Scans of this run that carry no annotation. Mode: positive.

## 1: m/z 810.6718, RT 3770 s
{618.7017, 5} / {630.6760, 100} / {632.6761, 11} / {648.6581, 42}

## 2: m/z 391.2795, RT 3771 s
{113.0468, 16} / {149.0394, 43} / {163.2039, 5} / {167.0092, 5} / {261.1205, 15} / {279.1610, 100} / {293.2893, 18} / {294.3069, 88} / {299.3126, 13} / {373.4055, 32}

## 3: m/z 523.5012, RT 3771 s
{141.1445, 57} / {211.0819, 26} / {267.2249, 100} / {269.3260, 24} / {281.3509, 57} / {293.1228, 27} / {327.1204, 25} / {456.5112, 33} / {466.3614, 46} / {505.7999, 24}

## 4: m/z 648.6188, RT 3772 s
{252.2653, 29} / {264.2651, 100} / {265.2684, 19} / {266.2716, 6} / {280.2600, 14} / {282.2754, 29} / {298.2700, 6} / {300.2858, 9} / {630.6082, 13} / {648.6196, 27}

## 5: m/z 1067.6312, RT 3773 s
{184.0718, 5} / {330.9549, 7} / {388.0297, 7} / {389.0303, 5} / {390.0296, 47} / {787.3212, 17} / {843.3829, 74} / {899.4435, 94} / {955.5054, 100} / {1011.5717, 18}

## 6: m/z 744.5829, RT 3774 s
{184.0537, 22} / {563.7012, 7} / {646.5782, 7} / {684.4926, 100} / {685.6111, 13} / {701.5519, 8} / {713.3877, 6} / {725.9600, 22} / {728.5842, 6} / {736.1375, 8}

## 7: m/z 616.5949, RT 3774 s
{250.2496, 30} / {252.2652, 16} / {264.2649, 100} / {268.2599, 6} / {282.2752, 20}

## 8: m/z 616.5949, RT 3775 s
{250.2227, 15} / {264.2446, 50} / {282.2390, 5} / {586.6359, 16} / {598.6171, 100}

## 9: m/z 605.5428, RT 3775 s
{95.0844, 46} / {97.1000, 26} / {109.0998, 37} / {111.1154, 16} / {121.0996, 17} / {123.1153, 19} / {135.1150, 21} / {265.2495, 18} / {513.4942, 10} / {605.5406, 100}

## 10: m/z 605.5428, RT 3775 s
{137.0645, 9} / {149.0926, 5} / {247.2436, 8} / {265.1985, 100} / {266.2900, 5} / {267.2286, 17} / {321.3123, 11} / {513.6092, 9} / {531.7186, 9} / {587.5980, 14}

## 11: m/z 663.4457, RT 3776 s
{265.3207, 5} / {266.2393, 5} / {321.3164, 5} / {551.3495, 20} / {588.7397, 4} / {607.3819, 100} / {645.5131, 5}

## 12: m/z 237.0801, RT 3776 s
{116.9667, 100} / {134.9770, 11} / {195.0336, 87}

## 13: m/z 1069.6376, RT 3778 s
{390.0267, 19} / {788.3279, 14} / {789.3194, 12} / {844.3827, 45} / {845.3887, 70} / {900.4462, 41} / {901.4514, 100} / {956.5026, 25} / {957.5142, 96} / {1013.5814, 16}

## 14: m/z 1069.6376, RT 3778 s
{956.5603, 5} / {957.5739, 17} / {1012.8088, 18} / {1013.6245, 100}

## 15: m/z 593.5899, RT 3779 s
{309.3228, 23} / {310.3065, 100} / {327.3329, 31}

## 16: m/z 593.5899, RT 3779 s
{309.3416, 100} / {310.3876, 42} / {311.3666, 4} / {328.3345, 8} / {575.5919, 7} / {576.6161, 4}

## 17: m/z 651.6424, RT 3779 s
{265.2338, 6} / {341.3156, 12} / {621.7421, 10} / {633.5969, 100}

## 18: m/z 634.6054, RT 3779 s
{95.0844, 68} / {97.1001, 33} / {109.1000, 42} / {247.2031, 26} / {264.2656, 31} / {265.2684, 22} / {266.2819, 49} / {284.2913, 59} / {368.3842, 100} / {616.6362, 20}

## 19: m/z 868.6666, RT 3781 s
{184.0572, 100} / {467.5597, 59} / {505.6172, 39} / {676.6866, 52} / {683.6963, 49} / {770.7080, 29} / {810.0605, 89} / {825.3304, 28} / {836.9735, 49} / {849.9283, 36}

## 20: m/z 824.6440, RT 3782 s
{184.0560, 100} / {683.6610, 22} / {764.6678, 4} / {765.6260, 20}

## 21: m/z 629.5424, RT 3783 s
{93.0687, 45} / {95.0844, 100} / {107.0842, 43} / {109.0998, 64} / {121.0996, 54} / {264.2650, 40} / {271.2385, 39} / {295.2381, 36} / {313.2484, 65} / {629.5404, 46}

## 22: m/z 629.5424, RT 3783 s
{271.1958, 31} / {289.2820, 15} / {295.2560, 15} / {313.2220, 66} / {341.2855, 100} / {345.2313, 51} / {387.3274, 16} / {389.2790, 14} / {537.5151, 24} / {611.5379, 66}

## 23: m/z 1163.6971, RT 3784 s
{444.5093, 31} / {618.6566, 40} / {659.7109, 48} / {677.6891, 46} / {789.1660, 42} / {879.5648, 29} / {880.9635, 49} / {1013.2426, 36} / {1105.2737, 54} / {1145.8206, 100}

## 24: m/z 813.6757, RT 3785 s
{183.9944, 100} / {632.6742, 4} / {633.7419, 13} / {651.7318, 5} / {754.6724, 21} / {795.7810, 23}

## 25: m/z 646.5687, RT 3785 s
{252.2652, 23} / {262.2491, 13} / {264.2650, 100} / {282.2753, 16} / {616.5933, 5} / {628.5928, 17}

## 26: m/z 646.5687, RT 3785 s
{264.2820, 5} / {313.2681, 5} / {611.6879, 4} / {616.7225, 24} / {628.6675, 100} / {629.6049, 28}

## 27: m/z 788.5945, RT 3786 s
{184.0868, 9} / {731.3687, 7} / {732.3328, 100} / {733.3622, 22}

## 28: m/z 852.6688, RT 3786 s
{184.0710, 100} / {185.0746, 15} / {186.0752, 5} / {852.6705, 22}

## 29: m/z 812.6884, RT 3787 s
{124.9980, 5} / {184.0706, 100} / {207.9950, 7} / {253.2688, 4} / {264.2647, 20} / {265.2683, 19} / {266.2711, 5}

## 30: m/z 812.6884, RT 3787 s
{183.9911, 49} / {605.5963, 12} / {630.6536, 14} / {631.6887, 31} / {632.7205, 100} / {634.6608, 12} / {649.6827, 14} / {650.7271, 40} / {725.6489, 17} / {753.5216, 76}

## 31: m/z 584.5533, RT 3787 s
{287.0519, 3} / {527.1328, 2} / {542.4395, 5} / {543.5432, 4} / {554.6083, 5} / {566.5565, 14} / {567.3400, 7} / {570.0673, 2} / {579.9884, 3} / {584.5463, 100}

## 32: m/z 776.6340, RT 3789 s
{184.0309, 100} / {185.0238, 28} / {186.0807, 12} / {591.6594, 5}

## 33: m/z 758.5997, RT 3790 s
{184.0484, 100} / {185.0623, 16} / {504.3590, 14} / {613.5750, 29} / {634.7419, 23} / {636.7741, 24} / {660.4146, 21} / {661.9630, 14} / {712.6351, 17} / {739.7684, 13}

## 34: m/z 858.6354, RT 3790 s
{184.0112, 39} / {474.4559, 100} / {520.2705, 16} / {576.5751, 16} / {618.7531, 19} / {797.5115, 17} / {799.5603, 65} / {800.8313, 21} / {815.8049, 22} / {840.7623, 46}

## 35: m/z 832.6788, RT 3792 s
{184.1440, 99} / {350.6522, 29} / {448.5454, 100} / {576.4059, 43} / {773.5269, 78} / {787.3134, 42} / {788.6124, 46} / {789.8104, 29} / {814.8422, 89} / {815.5016, 36}

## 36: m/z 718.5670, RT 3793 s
{183.9910, 100} / {577.5893, 8}

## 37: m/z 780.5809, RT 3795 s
{95.0844, 19} / {120.9646, 83} / {121.0996, 18} / {164.0062, 100} / {184.0708, 36} / {307.2953, 39} / {469.2628, 25} / {617.5784, 24} / {639.5603, 24} / {737.5349, 54}

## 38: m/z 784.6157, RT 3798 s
{184.1139, 13} / {390.2744, 21} / {446.3470, 16} / {601.8409, 10} / {643.6400, 13} / {724.5579, 6} / {725.5791, 100} / {766.6963, 10}

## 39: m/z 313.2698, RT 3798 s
{95.0844, 18} / {97.1001, 6} / {103.0742, 3} / {109.0999, 13} / {111.1154, 2} / {123.1153, 6} / {137.1307, 3} / {239.2331, 4} / {257.2440, 17} / {313.2698, 100}

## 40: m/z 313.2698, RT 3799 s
{95.1040, 33} / {97.1170, 11} / {109.1144, 26} / {111.1191, 11} / {123.1300, 15} / {137.1253, 17} / {221.1049, 13} / {239.2588, 78} / {257.2486, 100} / {295.1182, 8}

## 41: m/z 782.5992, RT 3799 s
{120.9646, 5} / {146.9799, 26} / {164.0063, 12} / {184.0709, 100} / {391.3156, 14} / {577.5013, 8} / {599.4905, 25} / {641.5693, 4} / {723.5038, 13} / {739.5423, 19}

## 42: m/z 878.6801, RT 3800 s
{184.0404, 96} / {185.0340, 18} / {538.2760, 16} / {594.3352, 11} / {695.6597, 29} / {737.7723, 23} / {817.9645, 11} / {819.1422, 13} / {819.7607, 100} / {860.6140, 15}

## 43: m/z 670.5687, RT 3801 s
{95.0837, 22} / {268.2604, 41} / {283.2598, 100} / {284.2628, 21} / {311.2880, 75} / {312.2934, 38} / {313.2952, 25} / {341.2995, 24} / {634.6059, 21} / {652.6158, 78}

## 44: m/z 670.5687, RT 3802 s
{311.3779, 12} / {312.2546, 8} / {329.2883, 7} / {330.3132, 7} / {341.3504, 8} / {385.3189, 15} / {612.4935, 6} / {634.6913, 10} / {652.6382, 100} / {653.6414, 46}

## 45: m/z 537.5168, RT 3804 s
{95.0843, 73} / {97.1000, 44} / {99.1155, 19} / {109.0997, 53} / {123.1153, 30} / {137.1305, 19} / {239.2334, 46} / {257.2442, 23} / {297.2745, 41} / {537.5167, 100}

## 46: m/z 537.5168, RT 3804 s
{126.9967, 10} / {141.0756, 21} / {155.1513, 26} / {169.0911, 13} / {225.1679, 54} / {239.1540, 16} / {263.2935, 27} / {281.2256, 100} / {297.3124, 41} / {519.9870, 17}

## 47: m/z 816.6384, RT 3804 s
{184.0866, 100} / {185.0734, 13} / {758.0304, 5} / {758.7300, 7}

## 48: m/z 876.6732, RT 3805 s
{183.9952, 100} / {735.7141, 14} / {816.8690, 4} / {817.7395, 12}

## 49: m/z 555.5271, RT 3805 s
{270.3112, 9} / {311.3005, 14} / {371.3929, 5} / {397.2560, 5} / {440.9704, 6} / {481.2733, 5} / {527.4710, 13} / {534.9985, 5} / {537.7766, 30} / {555.5291, 100}

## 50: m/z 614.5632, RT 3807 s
{226.9606, 4} / {264.2650, 100} / {433.4696, 4}

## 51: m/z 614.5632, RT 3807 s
{264.2665, 100} / {297.3675, 4} / {298.3315, 7} / {300.3493, 5} / {368.4397, 22}

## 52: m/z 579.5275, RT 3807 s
{95.0846, 42} / {97.1002, 16} / {109.1000, 31} / {111.1157, 9} / {123.1155, 19} / {137.1309, 9} / {151.1465, 4} / {239.2340, 12} / {267.2652, 8} / {579.5273, 100}

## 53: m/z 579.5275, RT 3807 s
{123.1410, 11} / {137.1449, 13} / {151.1917, 11} / {165.1118, 10} / {221.2595, 9} / {239.1754, 100} / {249.2277, 20} / {267.2407, 85}

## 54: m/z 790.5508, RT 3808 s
{184.1168, 10} / {322.2410, 17} / {350.4295, 14} / {491.4820, 8} / {603.6017, 6} / {644.7673, 11} / {653.6227, 11} / {666.7985, 33} / {773.0233, 19} / {790.5541, 100}

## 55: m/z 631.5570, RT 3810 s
{95.0844, 12} / {121.0998, 15} / {203.1766, 31} / {217.1922, 27} / {264.2653, 19} / {265.2686, 13} / {297.2541, 23} / {315.2641, 100} / {389.3000, 23} / {631.5510, 45}

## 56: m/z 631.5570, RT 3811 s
{203.1232, 7} / {217.1567, 8} / {264.2321, 8} / {265.2135, 7} / {297.2108, 17} / {315.2259, 50} / {389.3051, 37} / {391.3561, 100} / {539.5709, 10} / {613.6234, 85}

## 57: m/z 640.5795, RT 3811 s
{95.0845, 34} / {97.1001, 16} / {109.0997, 19} / {264.2652, 38} / {266.2818, 50} / {283.2585, 36} / {284.2908, 47} / {311.2896, 20} / {395.0913, 100} / {622.6041, 54}

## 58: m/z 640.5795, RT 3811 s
{264.2563, 6} / {313.2366, 31} / {339.3388, 6} / {341.2493, 7} / {367.3285, 38} / {387.3156, 34} / {388.3049, 39} / {605.6278, 47} / {622.6923, 100} / {623.5826, 43}

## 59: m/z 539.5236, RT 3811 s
{95.0843, 27} / {96.0877, 11} / {97.1001, 16} / {109.0998, 20} / {123.1152, 8} / {137.1305, 7} / {240.2355, 10} / {286.9570, 12} / {483.2021, 8} / {539.5238, 100}

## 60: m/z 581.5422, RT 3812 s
{95.0844, 100} / {96.0877, 29} / {97.1000, 44} / {109.0998, 69} / {110.1033, 22} / {111.1154, 20} / {123.1153, 39} / {137.1307, 18} / {239.2335, 20} / {240.2368, 18}

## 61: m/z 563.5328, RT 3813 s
{123.0904, 14} / {137.1563, 10} / {149.1018, 11} / {163.1495, 10} / {177.1694, 11} / {191.1800, 8} / {239.2717, 9} / {289.3000, 61} / {297.2068, 13} / {307.3079, 100}

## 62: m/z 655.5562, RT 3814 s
{91.0531, 50} / {95.0844, 96} / {105.0686, 63} / {109.0998, 58} / {119.0840, 56} / {121.0996, 54} / {131.0839, 51} / {293.2224, 62} / {311.2326, 100} / {655.5561, 95}

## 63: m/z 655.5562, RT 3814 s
{293.1639, 37} / {297.2299, 29} / {311.2076, 100} / {315.2289, 18} / {341.3671, 50} / {371.3703, 40} / {385.2806, 32} / {387.2766, 29} / {563.5723, 48} / {637.6506, 89}

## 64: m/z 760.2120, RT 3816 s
{149.0429, 15} / {184.0707, 100} / {221.0812, 11} / {281.0474, 18} / {283.0447, 9} / {299.0576, 18} / {301.0550, 9} / {355.0652, 9} / {359.0232, 10} / {417.0288, 12}

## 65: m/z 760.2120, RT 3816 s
{184.0192, 41} / {281.0372, 96} / {282.0079, 40} / {283.0236, 47} / {392.3130, 44} / {393.3114, 40} / {431.0886, 47} / {503.1109, 45} / {504.1769, 46} / {505.1294, 100}

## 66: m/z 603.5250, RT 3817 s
{135.1632, 26} / {201.2150, 24} / {252.2972, 38} / {253.3156, 43} / {265.2214, 100} / {284.3133, 29} / {319.3064, 44} / {321.3114, 23} / {585.5372, 19} / {586.9612, 32}

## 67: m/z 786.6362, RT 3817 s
{184.0963, 56} / {433.4960, 5} / {605.9669, 6} / {674.5306, 5} / {688.6605, 5} / {693.3220, 5} / {727.5743, 15} / {731.3157, 100} / {732.1705, 10} / {781.5107, 5}

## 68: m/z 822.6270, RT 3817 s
{146.9798, 6} / {184.0707, 100} / {617.5776, 8} / {639.5600, 6} / {763.5511, 30} / {822.6350, 27}

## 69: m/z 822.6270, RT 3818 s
{264.2851, 13} / {265.2983, 9} / {498.2275, 7} / {640.7940, 6} / {641.7060, 14} / {642.6853, 55} / {644.7713, 9} / {659.7180, 7} / {660.8552, 15} / {763.6110, 100}

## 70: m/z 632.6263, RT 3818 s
{95.0844, 5} / {252.2651, 13} / {253.2686, 9} / {264.2650, 100} / {265.2684, 76} / {282.2753, 20} / {283.2786, 14}

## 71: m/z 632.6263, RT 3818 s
{264.2638, 40} / {265.2300, 33} / {282.2563, 5} / {283.3170, 5} / {603.6844, 16} / {615.6603, 100}

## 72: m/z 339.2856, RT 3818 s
{95.0845, 14} / {97.1001, 11} / {109.0999, 10} / {111.1155, 5} / {121.0997, 12} / {135.1151, 11} / {149.1305, 6} / {247.2387, 5} / {265.2492, 6} / {339.2851, 100}

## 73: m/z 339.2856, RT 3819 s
{97.1188, 6} / {109.0940, 12} / {121.0189, 9} / {135.0802, 21} / {149.1713, 17} / {163.1364, 10} / {167.1936, 6} / {191.1861, 6} / {247.2364, 45} / {265.2165, 100}

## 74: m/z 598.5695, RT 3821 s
{161.1892, 62} / {248.0887, 46} / {262.2560, 46} / {302.2170, 32} / {340.3317, 82} / {346.0607, 68} / {449.4446, 31} / {472.3307, 60} / {547.4265, 100} / {582.2015, 40}

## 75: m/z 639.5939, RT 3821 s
{199.2293, 6} / {309.2565, 4} / {312.3543, 9} / {313.3167, 7} / {327.4030, 21} / {387.3573, 100} / {401.4349, 5} / {425.6994, 5} / {583.3881, 8} / {621.5258, 9}

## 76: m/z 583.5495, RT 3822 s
{279.3307, 32} / {317.2312, 37} / {429.4817, 27} / {502.3591, 26} / {509.4796, 38} / {526.3932, 56} / {527.3552, 36} / {548.8310, 38} / {565.6128, 100} / {567.1704, 33}

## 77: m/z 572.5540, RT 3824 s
{227.2433, 92} / {289.2491, 44} / {319.3255, 71} / {325.4044, 47} / {335.3484, 50} / {391.3532, 40} / {540.0774, 37} / {545.3125, 36} / {555.5770, 100} / {570.4169, 41}

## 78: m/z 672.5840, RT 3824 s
{133.0847, 100} / {157.0006, 62} / {194.8665, 65} / {200.2536, 59} / {253.8470, 71} / {378.0332, 73} / {407.0645, 66} / {569.3773, 70} / {620.6868, 64}

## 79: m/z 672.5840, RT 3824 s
{293.2674, 11} / {311.2164, 25} / {385.2122, 8} / {637.5778, 19} / {654.4770, 7} / {655.5775, 100}

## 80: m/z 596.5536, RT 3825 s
{225.1160, 51} / {239.8284, 49} / {321.2629, 54} / {371.4369, 66} / {408.2127, 49} / {497.2541, 49} / {537.1110, 57} / {538.6993, 53} / {554.5121, 87} / {578.5042, 100}

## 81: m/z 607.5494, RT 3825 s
{95.0844, 100} / {96.0877, 37} / {97.1000, 43} / {98.1034, 17} / {109.0998, 67} / {110.1032, 25} / {111.1155, 17} / {121.0996, 30} / {123.1153, 24} / {135.1150, 24}

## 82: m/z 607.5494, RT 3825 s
{265.1990, 74} / {266.1894, 100} / {267.3037, 76} / {268.2195, 34} / {293.2141, 42} / {294.2690, 79} / {295.2930, 48} / {533.5578, 52} / {551.3238, 34} / {589.6012, 51}

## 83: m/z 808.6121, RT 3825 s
{119.0841, 11} / {146.9798, 38} / {184.0707, 100} / {203.1767, 16} / {350.3734, 23} / {361.2691, 63} / {389.2997, 17} / {417.3299, 11} / {448.3487, 28} / {625.5056, 12}

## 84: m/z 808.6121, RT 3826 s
{361.2405, 12} / {448.3947, 55} / {600.7267, 6} / {625.6161, 10} / {628.7285, 25} / {710.7197, 8} / {749.5879, 100} / {765.4846, 21} / {789.3140, 5} / {790.5731, 19}

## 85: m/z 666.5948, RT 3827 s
{266.2798, 6} / {284.2914, 9} / {311.2899, 100} / {339.2841, 8} / {367.3155, 11} / {648.6188, 28}

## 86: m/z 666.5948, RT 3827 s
{311.2816, 59} / {339.2799, 60} / {367.3214, 81} / {610.4298, 7} / {631.6198, 100} / {648.6747, 69} / {649.6285, 100}

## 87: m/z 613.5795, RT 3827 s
{264.2649, 100} / {265.2684, 80} / {297.2532, 5}

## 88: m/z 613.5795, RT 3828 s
{225.2041, 8} / {264.3078, 100} / {265.2634, 61} / {281.2626, 25} / {297.1981, 42} / {315.3549, 11} / {371.3867, 21} / {373.3113, 13} / {595.6543, 15} / {596.4122, 7}

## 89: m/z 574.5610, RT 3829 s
{95.0843, 8} / {97.1266, 5} / {106.8908, 5} / {109.0999, 5} / {123.1150, 6} / {224.2081, 5} / {252.2650, 100} / {429.4746, 5} / {452.3229, 5} / {510.5744, 5}

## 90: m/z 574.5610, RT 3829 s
{121.0652, 10} / {252.2641, 100} / {304.2561, 13} / {509.3830, 9} / {515.4634, 13} / {519.5398, 11} / {539.5769, 25} / {556.6207, 23} / {557.8130, 15} / {558.6984, 11}

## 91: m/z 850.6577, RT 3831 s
{183.9899, 100} / {667.5836, 6} / {709.6614, 16} / {790.5713, 13} / {791.6237, 44}

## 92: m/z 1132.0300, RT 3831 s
{284.8618, 33} / {594.6486, 94} / {685.9332, 55} / {693.6320, 100} / {806.5930, 78} / {894.7426, 50} / {904.5033, 39} / {1096.3972, 74} / {1115.0667, 30} / {1122.3970, 33}

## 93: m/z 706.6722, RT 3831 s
{184.0707, 100}

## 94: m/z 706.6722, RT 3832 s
{184.0876, 100} / {565.6300, 17} / {579.5464, 31} / {580.5307, 77} / {581.3960, 19} / {630.6933, 28} / {646.0781, 6} / {648.6903, 37} / {688.5820, 16} / {689.6881, 12}

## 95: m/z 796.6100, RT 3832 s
{264.3339, 9} / {265.2888, 12} / {591.7360, 5} / {614.7620, 5} / {615.7293, 12} / {616.7509, 32} / {618.7594, 9} / {634.7780, 11} / {737.5750, 100} / {738.5746, 4}

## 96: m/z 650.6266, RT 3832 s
{339.2925, 4} / {340.3474, 5} / {367.3177, 6} / {368.4554, 5} / {558.5274, 15} / {575.5987, 4} / {576.6658, 14} / {614.7343, 5} / {632.6279, 100} / {633.6157, 5}

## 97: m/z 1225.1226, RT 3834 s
{613.4396, 74} / {640.5222, 53} / {697.6008, 56} / {934.2330, 63} / {1062.7578, 99} / {1139.9536, 84} / {1165.8019, 50} / {1179.2114, 62} / {1188.8790, 94} / {1207.6730, 100}

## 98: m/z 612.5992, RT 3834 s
{264.2431, 100}

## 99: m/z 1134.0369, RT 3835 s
{388.1484, 19} / {390.1650, 27} / {504.6757, 21} / {685.6931, 56} / {718.4964, 19} / {1074.2080, 33} / {1097.9877, 17} / {1101.7946, 24} / {1115.9526, 36} / {1134.0537, 100}

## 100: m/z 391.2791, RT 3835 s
{144.1849, 9} / {219.2294, 17} / {233.1173, 10} / {279.2693, 13} / {294.3106, 38} / {299.3682, 100} / {301.3354, 9} / {317.3407, 29} / {353.3276, 8} / {373.4420, 16}

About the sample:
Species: Homo sapiens
Instrument: LTQ Orbitrap Velos
Extract: MPLEx chloroform/methanol, organic phase (lipids)
Treatment: pandemic H1N1 influenza virus (Cal04)
Material: cultured lung cells, lipid extract
Strain: Calu-3
Time: 7 h
Method: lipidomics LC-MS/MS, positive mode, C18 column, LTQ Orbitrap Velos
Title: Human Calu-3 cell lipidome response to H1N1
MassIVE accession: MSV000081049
